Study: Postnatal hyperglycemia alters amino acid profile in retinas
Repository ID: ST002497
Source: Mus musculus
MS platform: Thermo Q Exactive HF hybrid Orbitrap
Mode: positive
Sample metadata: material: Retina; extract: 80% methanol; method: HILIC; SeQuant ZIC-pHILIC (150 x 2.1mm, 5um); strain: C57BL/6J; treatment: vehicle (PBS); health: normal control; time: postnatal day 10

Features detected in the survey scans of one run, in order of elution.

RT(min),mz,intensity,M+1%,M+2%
11.62,84.031,2.1e5,-,-
11.62,85.029,2.0e5,-,-
11.62,89.055,1.6e5,-,-
11.62,545.143,1.2e5,-,-
11.62,137.046,6.6e4,-,-
11.65,295.113,1.6e5,-,-
11.65,559.117,1.5e5,-,-
11.65,131.034,1.5e5,-,-
11.65,155.043,1.1e5,-,-
11.65,111.056,6.5e4,-,-
11.67,87.059,2.9e5,-,-
11.67,434.102,1.9e5,-,-
11.67,456.084,1.7e5,-,-
11.67,136.063,1.6e5,-,-
11.67,249.108,1.0e5,-,-
11.70,315.142,2.3e5,-,-
11.70,87.056,1.9e5,-,-
11.70,339.108,1.8e5,-,-
11.70,904.777,1.3e5,-,-
11.70,288.119,1.0e5,-,-
11.70,133.842,1.0e5,-,-
11.70,147.996,8.9e4,-,-
11.70,100.531,8.5e4,-,-
11.70,91.059,6.1e4,-,-
11.73,331.069,3.8e5,-,-
11.73,166.026,3.5e5,-,-
11.73,183.384,3.3e5,-,-
11.73,184.766,3.0e5,-,-
11.73,140.011,2.5e5,-,-
11.73,104.109,2.5e5,-,-
11.73,184.122,2.4e5,-,-
11.73,331.126,2.0e5,-,-
11.73,184.211,2.0e5,-,-
11.73,147.962,1.6e5,-,-
11.73,183.389,1.5e5,-,-
11.73,183.899,1.4e5,-,-
11.73,184.131,1.4e5,-,-
11.73,103.994,1.2e5,-,-
11.73,184.246,1.1e5,-,-
11.73,184.126,9.9e4,-,-
11.73,184.299,9.8e4,-,-
11.73,353.431,9.4e4,-,-
11.73,148.126,9.4e4,-,-
11.73,115.404,6.8e4,-,-
11.73,736.301,6.7e4,-,-
11.73,104.365,6.5e4,-,-
11.75,185.030,3.3e5,-,-
11.75,353.108,2.2e5,-,-
11.75,120.102,2.1e5,-,-
11.75,514.136,2.1e5,-,-
11.75,367.013,1.9e5,-,-
11.75,279.254,1.2e5,-,-
11.75,226.194,1.0e5,-,-
11.75,145.097,7.5e4,-,-
11.75,69.814,4.8e4,-,-
11.78,68.050,4.2e5,-,-
11.78,287.136,4.0e5,-,-
11.78,184.253,3.1e5,-,-
11.78,184.031,2.7e5,-,-
11.78,118.087,2.6e5,-,-
11.78,184.045,2.5e5,-,-
11.78,184.109,1.9e5,-,-
11.78,184.037,1.8e5,-,-
11.78,156.042,1.8e5,-,-
11.78,184.040,1.6e5,-,-
11.78,184.375,1.6e5,-,-
11.78,183.848,1.1e5,-,-
11.78,892.281,1.1e5,-,-
11.78,353.426,9.8e4,-,-
11.78,184.005,9.3e4,-,-
11.78,491.157,8.3e4,-,-
11.78,572.187,8.0e4,-,-
11.78,339.142,8.0e4,-,-
11.81,86.047,4.0e5,-,-
11.81,87.030,3.9e5,-,-
11.81,183.893,2.5e5,42,-
11.81,381.103,2.0e5,-,-
11.81,127.087,1.5e5,-,-
11.81,79.042,1.3e5,-,-
11.81,860.580,1.1e5,-,-
11.81,184.248,1.1e5,-,-
11.81,183.997,8.0e4,-,-
11.81,69.813,6.7e4,-,-
11.81,100.532,5.8e4,-,-
11.83,183.982,4.2e5,-,-
11.83,82.066,4.0e5,-,-
11.83,184.761,1.6e5,-,-
11.83,184.018,1.1e5,-,-
11.83,84.064,8.8e4,-,-
11.83,103.779,8.3e4,-,-
11.85,139.055,3.6e5,-,-
11.85,263.054,2.4e5,-,-
11.85,297.588,2.2e5,-,-
11.85,104.083,1.2e5,-,-
11.85,183.388,1.2e5,-,-
11.88,87.030,4.3e5,-,-
11.88,395.161,2.7e5,18,-
11.88,70.038,1.1e5,-,-
11.88,222.029,1.0e5,-,-
11.88,111.056,8.2e4,-,-
11.88,167.049,7.5e4,-,-
11.90,315.158,4.3e5,-,-
11.90,104.013,2.9e5,-,-
11.90,351.110,1.9e5,-,-
11.90,285.119,1.1e5,-,-
11.90,104.148,8.8e4,-,-
11.93,339.092,2.8e5,-,-
11.93,335.114,2.6e5,-,-
11.93,264.047,1.6e5,-,-
11.93,175.072,1.4e5,-,-
11.93,356.087,7.9e4,-,-
11.95,134.017,3.6e5,-,-
11.95,134.073,3.2e5,-,-
11.95,76.052,2.6e5,-,-
11.95,263.050,2.1e5,30,-
11.95,102.128,1.9e5,-,-
11.95,157.061,1.8e5,-,-
11.95,259.059,1.4e5,-,-
11.95,249.095,1.4e5,-,-
11.95,98.061,1.3e5,-,-
11.95,114.061,1.2e5,-,-
11.95,163.071,1.1e5,-,-
11.95,135.042,9.3e4,-,-
11.95,190.025,5.9e4,-,-
11.95,611.103,5.5e4,-,-
11.98,144.066,3.4e5,-,-
11.98,306.058,3.1e5,-,-
11.98,195.003,2.8e5,-,-
11.98,271.103,1.8e5,-,-
11.98,301.127,1.8e5,-,-
11.98,310.113,1.6e5,-,-
11.98,210.087,1.2e5,-,-
11.98,340.028,9.7e4,-,-
11.98,181.109,6.7e4,-,-
11.98,301.187,6.5e4,-,-
11.98,436.074,6.3e4,-,-
11.98,421.111,6.1e4,-,-
11.98,595.723,5.8e4,-,-
12.00,399.129,3.7e5,-,-
12.00,79.044,3.3e5,-,-
12.00,156.027,1.9e5,-,-
12.00,266.123,1.5e5,-,-
12.00,248.053,1.4e5,-,-
12.00,228.111,1.3e5,-,-
12.00,267.082,1.3e5,-,-
12.00,364.064,1.1e5,-,-
12.00,288.119,8.7e4,-,-
12.00,330.072,8.0e4,-,-
12.00,438.201,7.1e4,-,-
12.00,190.047,6.4e4,-,-
12.00,129.066,5.0e4,-,-
12.03,76.052,3.6e5,-,-
12.03,76.028,3.2e5,-,-
12.03,328.125,1.3e5,-,-
12.03,227.175,9.6e4,-,-
12.03,77.037,8.0e4,-,-
12.03,147.108,5.8e4,-,-
12.03,231.026,5.1e4,-,-
12.03,323.144,4.8e4,-,-
12.03,164.085,4.6e4,-,-
12.03,170.092,4.2e4,-,-
12.03,113.108,3.7e4,-,-
12.06,106.070,2.3e5,-,-
12.06,178.009,1.0e5,-,-
12.06,253.008,9.1e4,-,-
12.06,157.074,6.5e4,-,-
12.06,212.150,5.8e4,-,-
12.06,219.097,5.5e4,-,-
12.06,174.087,4.7e4,-,-
12.06,188.102,4.4e4,-,-
12.08,238.045,4.0e5,7,-
12.08,263.073,2.8e5,-,-
12.08,198.053,1.3e5,-,-
12.08,375.198,1.3e5,-,-
12.08,95.061,9.8e4,-,-
12.08,172.072,7.4e4,-,-
12.08,278.063,6.8e4,-,-
12.08,450.019,6.2e4,-,-
12.08,147.044,6.0e4,-,-
12.08,336.068,5.5e4,-,-
12.08,316.123,5.0e4,-,-
12.08,119.058,5.0e4,-,-
12.08,112.087,4.7e4,-,-
12.08,231.064,4.4e4,-,-
12.08,329.149,4.0e4,-,-
12.08,431.119,3.7e4,-,-
12.08,101.035,3.4e4,-,-
12.08,147.984,3.3e4,-,-
12.08,276.166,3.1e4,-,-
12.10,136.062,1.2e5,-,-
12.10,118.079,1.0e5,-,-
12.10,118.039,8.8e4,-,-
12.10,92.047,7.6e4,-,-
12.10,194.084,7.3e4,-,-
12.10,325.119,7.1e4,54,-
12.10,101.071,5.9e4,-,-
12.10,741.126,5.0e4,-,-
12.10,202.180,4.9e4,-,-
12.10,93.045,4.2e4,-,-
12.10,260.027,3.8e4,-,-
12.10,427.151,3.3e4,-,-
12.10,152.057,3.1e4,-,-
12.13,106.030,2.9e5,-,-
12.13,158.154,2.5e5,18,-
12.13,309.129,1.8e5,-,-
12.13,302.063,1.4e5,-,-
12.13,459.185,1.3e5,24,-
12.13,428.179,1.1e5,-,-
12.13,284.053,9.3e4,-,-
12.13,187.019,9.3e4,-,-
12.13,345.140,8.2e4,-,-
12.13,190.107,7.4e4,-,-
12.13,325.106,6.4e4,-,-
12.13,107.047,6.1e4,-,-
12.13,214.099,5.8e4,-,-
12.13,249.108,5.2e4,-,-
12.13,314.074,4.9e4,-,-
12.13,150.014,4.9e4,-,-
12.13,683.121,4.5e4,-,-
12.13,125.082,3.7e4,-,-
12.15,318.177,3.1e5,12,-
12.15,325.043,2.7e5,14,-
12.15,276.037,2.0e5,11,-
12.15,258.118,1.6e5,-,-
12.15,713.132,1.2e5,-,-
12.15,156.042,9.8e4,-,-
12.15,342.069,6.1e4,-,-
12.15,405.009,5.4e4,-,-
12.15,147.045,4.7e4,-,-
12.15,194.037,4.1e4,-,-
12.15,191.985,4.1e4,-,-
12.15,346.134,4.1e4,-,-
12.15,427.099,3.9e4,-,-
12.15,279.126,3.9e4,-,-
12.15,418.204,3.7e4,-,-
12.15,430.086,3.1e4,-,-
12.17,277.116,2.2e5,-,-
12.17,259.092,1.2e5,16,-
12.17,431.073,7.0e4,-,-
12.17,132.105,4.5e4,-,-
12.20,176.059,1.5e5,-,-
12.20,395.109,1.3e5,-,-
12.20,136.062,1.2e5,-,-
12.20,252.107,8.4e4,-,-
12.20,159.112,8.1e4,-,-
12.20,168.065,6.4e4,-,-
12.20,214.014,6.4e4,-,-
12.20,213.087,6.2e4,-,-
12.20,360.061,5.5e4,-,-
12.22,116.071,3.0e5,-,-
12.22,214.091,2.8e5,11,-
12.22,234.025,2.0e5,-,-
12.22,275.052,1.8e5,-,-
12.22,138.055,1.3e5,-,-
12.22,487.155,1.2e5,-,-
12.22,100.022,1.2e5,-,-
12.22,422.036,1.1e5,-,-
12.22,290.020,9.2e4,-,-
12.22,213.040,6.9e4,-,-
12.22,114.055,6.7e4,-,-
12.22,819.125,6.6e4,-,-
12.22,487.207,6.1e4,-,-
12.22,264.040,5.9e4,-,-
12.22,164.055,5.9e4,-,-
12.22,551.231,5.3e4,-,-
12.22,206.079,4.7e4,-,-
12.22,249.063,4.7e4,-,-
12.22,222.806,4.3e4,-,-
12.22,700.150,4.3e4,-,-
12.22,359.169,4.3e4,-,-
12.22,509.137,3.9e4,-,-
12.22,150.034,3.7e4,-,-
12.22,215.114,3.5e4,-,-
12.25,196.039,3.0e5,-,-
12.25,378.071,2.4e5,-,-
12.25,246.116,1.9e5,-,-
12.25,511.097,1.3e5,-,-
12.25,432.220,1.0e5,-,-
12.25,423.079,8.9e4,-,-
12.25,115.087,8.6e4,-,-
12.25,70.066,8.4e4,-,-
12.25,216.613,6.8e4,-,-
12.25,133.097,6.6e4,-,-
12.25,216.014,6.5e4,-,-
12.25,451.215,6.5e4,-,-
12.25,319.119,6.4e4,-,-
12.25,387.191,4.1e4,-,-
12.25,351.198,3.8e4,-,-
12.25,160.073,3.6e4,-,-
12.25,445.061,3.5e4,-,-
12.25,387.138,3.3e4,-,-
12.27,177.100,2.0e5,-,-
12.27,188.055,1.6e5,-,-
12.27,142.050,8.4e4,-,-
12.27,200.103,8.1e4,-,-
12.27,164.092,4.8e4,-,-
12.27,149.023,4.8e4,-,-
12.27,320.083,3.9e4,-,-
12.27,81.045,3.3e4,-,-
12.29,176.145,2.3e5,-,-
12.29,227.064,1.3e5,-,-
12.29,176.062,1.0e5,-,-
12.29,205.134,8.3e4,-,-
12.29,482.198,4.1e4,-,-
12.29,205.030,3.7e4,-,-
12.33,305.145,1.5e5,-,-
12.33,292.102,7.0e4,-,-
12.33,274.092,6.3e4,-,-
12.33,180.159,4.5e4,-,-
12.33,180.044,4.0e4,-,-
12.35,324.059,2.7e5,12,-
12.35,630.071,1.9e5,21,-
12.35,239.031,1.2e5,-,-
12.35,257.042,8.9e4,-,-
12.35,443.134,8.2e4,-,-
12.35,637.137,8.0e4,-,-
12.35,652.053,5.7e4,-,-
12.35,235.913,4.7e4,-,-
12.35,298.052,4.2e4,-,-
12.35,398.999,3.8e4,-,-
12.37,336.140,3.4e5,14,-
12.37,198.085,3.0e5,6,-
12.37,260.053,1.5e5,-,-
12.37,297.034,6.8e4,-,-
12.37,233.915,5.9e4,-,-
12.37,132.066,5.0e4,-,-
12.37,504.180,3.3e4,-,-
12.40,360.150,2.1e5,16,-
12.40,250.093,1.5e5,-,-
12.40,246.156,8.0e4,-,-
12.40,298.097,7.0e4,-,-
12.40,105.043,5.6e4,-,-
12.40,97.992,5.4e4,-,-
12.40,218.113,4.0e4,-,-
12.40,282.035,3.3e4,-,-
12.42,358.122,3.3e5,11,-
12.42,332.156,2.5e5,11,-
12.42,241.129,2.2e5,9,-
12.42,349.054,1.8e5,13,-
12.42,302.164,1.0e5,25,-
12.42,169.986,5.4e4,-,-
12.42,169.058,4.1e4,-,-
12.42,319.125,3.8e4,-,-
12.42,272.171,3.7e4,-,-
12.42,341.107,3.5e4,-,-
12.44,365.105,2.9e5,14,-
12.44,137.046,1.5e5,-,-
12.44,149.056,1.2e5,15,-
12.44,245.042,1.0e5,-,-
12.44,156.113,7.1e4,-,-
12.44,188.115,6.3e4,-,-
12.44,284.085,6.1e4,-,-
12.44,371.036,4.9e4,-,-
12.44,262.068,3.1e4,-,-
12.46,213.048,1.9e5,-,-
12.46,148.004,7.2e4,-,-
12.46,267.024,4.0e4,-,-
12.49,120.066,3.6e5,-,-
12.49,255.064,3.4e5,6,-
12.49,128.954,1.0e5,-,-
12.49,162.087,9.7e4,-,-
12.49,277.046,6.8e4,-,-
12.49,146.165,4.9e4,-,-
12.51,255.008,1.1e5,-,-
12.51,260.074,3.9e4,-,-
12.51,178.059,3.2e4,-,-
12.54,330.073,1.1e5,12,-
12.54,450.158,9.5e4,17,-
12.54,218.150,8.9e4,-,-
12.54,253.008,4.8e4,-,-
12.54,309.138,4.3e4,-,-
12.54,233.027,3.4e4,-,-
12.54,238.092,3.4e4,-,-
12.56,139.018,2.1e5,-,-
12.56,234.077,2.0e5,-,-
12.56,257.074,1.1e5,-,-
12.56,207.972,4.1e4,-,-
12.56,231.026,4.1e4,-,-
12.56,170.012,3.8e4,-,-
12.56,378.017,3.2e4,-,-
12.58,185.990,2.2e5,-,-
12.58,241.985,8.9e4,-,-
12.58,304.100,7.5e4,-,-
12.58,263.031,4.6e4,-,-
12.60,134.081,3.6e5,4,-
12.60,327.009,1.2e5,-,-
12.60,364.994,7.6e4,-,-
12.60,270.100,6.5e4,-,-
12.60,273.119,6.4e4,-,-
12.60,404.050,3.4e4,-,-
12.60,148.072,3.3e4,-,-
12.63,106.087,3.4e5,-,-
12.63,277.139,3.1e5,10,-
12.63,205.035,1.7e5,-,-
12.63,347.167,7.6e4,-,-
12.63,257.153,6.7e4,-,-
12.63,468.028,5.7e4,-,-
12.63,488.003,4.9e4,-,-
12.63,120.966,4.8e4,-,-
12.65,446.047,2.1e5,8,-
